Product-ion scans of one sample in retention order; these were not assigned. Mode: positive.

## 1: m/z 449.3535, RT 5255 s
strong (>30%): 141.0516 142.0547 289.1939 290.1326 291.1089 309.1584 389.2932 431.3340 449.3477
medium (5-30%): 85.0933 99.0878 143.0726 308.1826 391.3674

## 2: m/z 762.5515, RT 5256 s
strong (>30%): 184.0170 663.4911
medium (5-30%): 577.5511 607.5193 664.2622 744.6536
weak (<5%): 702.5588 745.7218

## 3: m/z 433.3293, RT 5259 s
strong (>30%): 127.0695 141.1308 275.1151 289.1315 320.9417 322.9344
medium (5-30%): 85.1131 148.9833 293.1429 307.1945 319.0701 375.3037 415.3503 416.2811

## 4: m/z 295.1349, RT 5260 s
strong (>30%): 237.0220 277.1407
medium (5-30%): 122.9958 149.1338 177.1012 179.0930 206.9785 221.1749 235.0957 249.1464 253.2957 259.1371 278.1550
weak (<5%): 137.0652

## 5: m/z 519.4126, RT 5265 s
strong (>30%): 459.3346 501.4973 519.4127
medium (5-30%): 253.1870 313.1547 329.2183 385.3040 387.2614 431.4191 445.2488 457.5086 461.2679 500.7714 502.4157

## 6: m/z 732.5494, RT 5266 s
strong (>30%): 183.9729
medium (5-30%): 672.6117 714.6505 715.5748
weak (<5%): 591.6948 647.4008 674.6522 713.7400

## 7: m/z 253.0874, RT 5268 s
strong (>30%): 108.9261 168.9831
medium (5-30%): 100.1117 116.9675 126.9366 132.9624 195.0349 211.0298
weak (<5%): 109.1009 150.9729 179.0668 195.0992 211.1524 235.1660

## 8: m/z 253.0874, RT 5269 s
strong (>30%): 211.0185 235.1148
medium (5-30%): 59.0759 169.0281 192.9666 195.0811 207.2456 217.1748
weak (<5%): 123.0619 125.0963 151.0907 178.9937 197.1207 236.0166

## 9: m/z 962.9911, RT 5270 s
strong (>30%): 902.7925 904.9491 927.8115 944.8531 945.8539
medium (5-30%): 679.5386 743.3344 814.8529 874.7905 876.6840 879.9486 903.6769 919.2078 927.0071

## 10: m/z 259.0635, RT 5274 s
strong (>30%): 156.9031 216.9616 241.0995
medium (5-30%): 119.0422 159.0168 175.1900 199.2108 200.0641 201.1263 202.1171 203.0802 215.2207 216.2091 242.0906

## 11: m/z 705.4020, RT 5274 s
strong (>30%): 184.0722 259.0634
medium (5-30%): 123.0411 181.0822 195.0973 197.0783 469.3273 579.3540 705.3954
weak (<5%): 185.0766 239.1259 255.1173 453.2137 512.9016

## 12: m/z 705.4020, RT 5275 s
strong (>30%): 258.9903 469.3609
medium (5-30%): 184.0042 579.4471 645.5587 687.6651
weak (<5%): 559.5917 573.5074 575.3535 617.6279 631.5103 643.7168 647.5864 686.8177

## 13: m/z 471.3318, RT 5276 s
strong (>30%): 397.2986 411.2325 453.2831 454.2758
medium (5-30%): 209.1684 270.2676 271.2243 297.1174 331.2730 339.1645 341.1162 383.1814 413.2383 426.4087

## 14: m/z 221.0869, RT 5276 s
strong (>30%): 118.9832 161.0298 221.0866
medium (5-30%): 104.9676 116.9676 179.0403
weak (<5%): 90.9520 102.9519 132.9987 136.9937 160.9258

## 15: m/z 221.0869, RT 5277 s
strong (>30%): 161.0550 203.1259
medium (5-30%): 123.1300 159.1072 163.1805 165.0535 175.2137 177.1343 179.1184 185.1147 193.1747 203.8963
weak (<5%): 121.1198 164.1782

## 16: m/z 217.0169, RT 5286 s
strong (>30%): 155.0829 157.0989 173.0563 175.0198 175.9237 199.0250
medium (5-30%): 133.1397 135.1495 158.0588 159.1890 160.8156 183.1344 185.1107 200.1359

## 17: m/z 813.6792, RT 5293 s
strong (>30%): 184.0033 628.6298 795.7720
medium (5-30%): 673.6456 753.7976 754.7634 755.6674 796.6525
weak (<5%): 184.7875 627.6292 674.6437 726.7169 728.6578 794.8824

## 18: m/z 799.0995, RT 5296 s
strong (>30%): 739.5891 740.7592 780.7368 781.7909
medium (5-30%): 184.0682 543.4205 605.0223 655.6501 657.7332 711.7401 741.6477 753.4253 755.6079 756.6598

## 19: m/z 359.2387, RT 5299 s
strong (>30%): 271.1310 298.9607 301.1242 341.1824 342.2161
medium (5-30%): 123.0671 137.0172 211.0667 229.1073 285.2143 303.1180 313.1552 317.2110 323.3921

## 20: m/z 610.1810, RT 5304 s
strong (>30%): 149.0441 221.0830 281.0497 283.2620 285.0081 299.0601 355.0679
medium (5-30%): 167.0544 225.0417 239.0934 266.9978 344.9743 400.9827 418.9933

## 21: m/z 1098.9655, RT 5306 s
strong (>30%): 905.0006 1080.9951
medium (5-30%): 895.0920 1039.0573 1040.8726 1062.8627 1082.1694
weak (<5%): 756.6202 785.6770 945.0354 981.8110 1013.9722 1015.6321 1036.2567

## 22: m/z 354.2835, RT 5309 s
strong (>30%): 103.0515 175.0683
medium (5-30%): 337.2532

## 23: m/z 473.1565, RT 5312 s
strong (>30%): 195.0348 237.0819
medium (5-30%): 103.0750 116.9677 123.0416 181.0829 209.0779 255.1182 267.1198 296.9400 325.1602 341.1567 361.1531 417.2170

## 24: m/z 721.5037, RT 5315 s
strong (>30%): 183.9982 533.4722 647.4611 661.4502 703.6503
medium (5-30%): 517.4434 575.3142 589.5597 591.3801 597.4784 605.1854 663.1600 675.7098 704.4727

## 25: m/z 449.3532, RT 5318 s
strong (>30%): 141.0390 142.0611 289.1691 290.1625 291.1046 309.1432 389.2523 431.2909 449.3525
medium (5-30%): 100.1276 143.0771 308.1432 361.2984 391.3429

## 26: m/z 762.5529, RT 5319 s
strong (>30%): 184.0210 663.5309
medium (5-30%): 607.5474 744.7194
weak (<5%): 185.1298 577.5800 621.6757 664.5264 702.6656 704.4779 743.8309 745.6626

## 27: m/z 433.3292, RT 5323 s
strong (>30%): 127.0959 141.1057 275.0791 289.1755 293.1823 320.9508 322.9535
medium (5-30%): 99.0683 149.0005 210.9185 307.1788 319.0998 415.4554 416.2945

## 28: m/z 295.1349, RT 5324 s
strong (>30%): 237.0374 277.1618
medium (5-30%): 123.0193 137.0531 149.1049 179.1903 207.0665 220.9669 235.0706 249.2845 259.2454 267.1631 276.1820 278.0373

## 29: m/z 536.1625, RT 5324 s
strong (>30%): 149.0442 281.0500 299.0606 415.0348
medium (5-30%): 167.0547 221.0834 223.0625 326.9639 341.0164 344.9752 359.0270 417.8551 476.8687
weak (<5%): 239.0938

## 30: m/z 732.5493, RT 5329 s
strong (>30%): 184.0004
medium (5-30%): 714.5699 715.6150
weak (<5%): 602.5542 672.6882 674.6229

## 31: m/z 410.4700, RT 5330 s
strong (>30%): 410.4750
medium (5-30%): 216.9638 392.3022 393.3103
weak (<5%): 323.1736 336.3100 350.2459 351.1817 352.2068 353.1921 365.3686 369.1949 374.3521 375.2229

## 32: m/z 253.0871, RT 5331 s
strong (>30%): 210.9838 235.1557
medium (5-30%): 169.0233 193.0295 195.0123 207.1566 217.2435
weak (<5%): 125.1032 151.1364 179.1207 210.1725 211.7780 225.1324 236.1850

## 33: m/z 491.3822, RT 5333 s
strong (>30%): 431.3604 473.3524
medium (5-30%): 255.1234 333.1443 361.2709 391.3548 403.2542 417.3230 433.4756 435.0864 449.9999 455.3730 474.3944 482.9606

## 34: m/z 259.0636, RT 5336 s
strong (>30%): 156.9792 199.0536 216.9867 241.1512 242.1722
medium (5-30%): 149.1140 174.1863 175.1494 185.0659 201.2564 215.0732 216.0892 223.2119 229.1371

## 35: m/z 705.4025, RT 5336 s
strong (>30%): 184.0722 259.0637
medium (5-30%): 123.0411 137.0568 181.0816 185.0754 195.0977 239.1258 453.2198 469.3273 579.3575 705.3951
weak (<5%): 197.0766 255.1187

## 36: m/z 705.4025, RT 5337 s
strong (>30%): 259.0064 469.3322
medium (5-30%): 184.0067 575.2249 579.4669 645.5413 647.4716 687.6396
weak (<5%): 501.3038 531.4429 559.4866 617.5292 631.5909 686.7647

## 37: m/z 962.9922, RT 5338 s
strong (>30%): 662.6016 902.9940 905.0789 927.9603 945.0859 945.9713
medium (5-30%): 591.0391 629.8323 663.9608 704.6709 786.6736 878.4067 903.8009 905.8240

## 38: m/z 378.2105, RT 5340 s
strong (>30%): 318.1367 319.1112 359.3405 360.2804 361.1968
medium (5-30%): 99.0881 115.0850 123.0339 248.2133 293.1769 315.2848 316.2274 320.0607 342.2347

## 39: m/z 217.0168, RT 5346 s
strong (>30%): 155.0208 157.0792 173.1083 175.9756 199.1420
medium (5-30%): 115.0737 133.1215 147.0479 158.1018 161.1577 171.0690 175.0855 189.0119 200.1180

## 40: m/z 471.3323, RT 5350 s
strong (>30%): 339.3316 397.2697 411.2955 453.2993 454.3416
medium (5-30%): 267.0212 271.2101 281.2116 283.0826 297.1624 311.2006 331.1030 383.3281 413.2397

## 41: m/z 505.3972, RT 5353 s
strong (>30%): 445.4063 447.1564 487.4684
medium (5-30%): 311.1587 333.2443 405.3944 417.4045 431.2462 448.2521 469.4720 486.7978 488.2758 488.8894 496.9834

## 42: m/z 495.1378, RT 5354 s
strong (>30%): 259.0637
medium (5-30%): 383.1390 439.2013

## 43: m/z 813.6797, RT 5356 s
strong (>30%): 184.0064 628.6942 795.8108
medium (5-30%): 673.5986 728.5236 753.7666 754.6781 755.7563 794.9841
weak (<5%): 208.0499 627.6262 726.5702 756.8103 796.9065

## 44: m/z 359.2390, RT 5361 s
strong (>30%): 271.0677 299.1140 341.2905 342.2239
medium (5-30%): 123.0619 179.0181 197.2228 211.0730 237.0795 255.1065 285.1247 296.2422 301.0664 314.2444

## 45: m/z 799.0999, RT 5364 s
strong (>30%): 739.4762 740.5848 780.6925 781.7081
medium (5-30%): 184.0139 605.1830 657.3113 711.7235 725.7621 737.8741 755.7244 756.5928 763.2999 782.6160

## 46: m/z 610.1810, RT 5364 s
strong (>30%): 285.0083 355.0681
medium (5-30%): 149.0441 221.0832 239.0935 266.9975 281.0496 283.2620 299.0604 344.9744 400.9824 415.0345 418.9932
weak (<5%): 167.0545

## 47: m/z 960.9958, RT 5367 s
strong (>30%): 902.9161 925.8568 942.8530 943.8898
medium (5-30%): 660.9548 714.7275 756.7771 757.5771 766.9929 858.9272 900.9241 901.7178 914.9196 916.2084

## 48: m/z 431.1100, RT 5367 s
strong (>30%): 98.9837 208.9518
medium (5-30%): 210.9488 316.9244 320.9174 361.0238
weak (<5%): 209.0772 227.0403 318.9209 343.0151

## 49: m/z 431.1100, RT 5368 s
strong (>30%): 237.0560 318.9434 320.9500
medium (5-30%): 208.9167 211.0201 343.0859 371.2528 373.3312 413.2930 414.3456
weak (<5%): 311.3252 320.1167 341.0680 412.4621

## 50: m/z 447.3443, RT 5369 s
strong (>30%): 141.0740 289.0551 307.1770
medium (5-30%): 85.1014 99.0829 148.9760
weak (<5%): 289.7085

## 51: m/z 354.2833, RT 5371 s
strong (>30%): 103.0431 175.0439
medium (5-30%): 336.4035 337.2140

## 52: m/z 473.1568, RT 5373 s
strong (>30%): 195.0348 237.0814
medium (5-30%): 103.0749 116.9676 123.0406 209.0771 255.1188 267.1199 296.9400 325.1598 341.1564 361.1580 417.2166
weak (<5%): 195.0975

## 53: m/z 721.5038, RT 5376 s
strong (>30%): 184.0721
medium (5-30%): 185.0756
weak (<5%): 103.8832 146.9811 148.0132 195.0974 197.0771 214.2735 253.1031 361.1528 385.8447 433.7932 485.3560 562.5931

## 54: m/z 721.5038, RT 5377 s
strong (>30%): 184.0544 597.6257 661.6429 703.4846
medium (5-30%): 485.3838 517.4772 519.3820 531.3312 591.3538 623.5415 633.4293 647.6536 663.4966 676.6697

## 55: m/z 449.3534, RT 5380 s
strong (>30%): 141.0918 142.0693 289.1672 290.1577 291.1548 309.1446 389.3849 431.3667 449.3564
medium (5-30%): 99.0838 143.0616 308.1455 391.1205 432.3843

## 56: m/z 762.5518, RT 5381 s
strong (>30%): 184.0243 663.5032
medium (5-30%): 607.5253 664.3300 744.7981
weak (<5%): 184.8987 577.5912 702.6069 704.7806 743.7057 745.7516

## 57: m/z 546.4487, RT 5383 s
strong (>30%): 447.3129 529.4982
medium (5-30%): 528.3956
weak (<5%): 310.3834 445.9831 448.2772 458.4977 461.5458 486.4837 487.4911 488.3835 511.3483 527.7322 530.6409

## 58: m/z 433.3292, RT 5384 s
strong (>30%): 127.0444 141.0232 275.0285 289.0546 320.8830 322.9009
medium (5-30%): 85.0652 99.0869 148.9336 293.1195 307.1320 373.2178 415.2922 416.2748

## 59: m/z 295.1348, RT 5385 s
strong (>30%): 237.0842 277.1823
medium (5-30%): 123.0401 149.1588 221.0999 235.1805 249.1492 259.1931 263.2155 267.2092 278.2205
weak (<5%): 177.1335 179.1389 207.1473

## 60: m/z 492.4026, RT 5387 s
strong (>30%): 448.3605
medium (5-30%): 447.3756 475.4368
weak (<5%): 433.2613 449.0305

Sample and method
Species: Mus musculus
MS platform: LTQ Orbitrap Velos Pro
Material: lung
Method: lipidomics LC-MS/MS positive mode, LTQ Orbitrap Velos Pro
Time: 7 days
Study: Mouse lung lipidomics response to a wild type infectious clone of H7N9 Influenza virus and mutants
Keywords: omics, lipidomics, H7N9
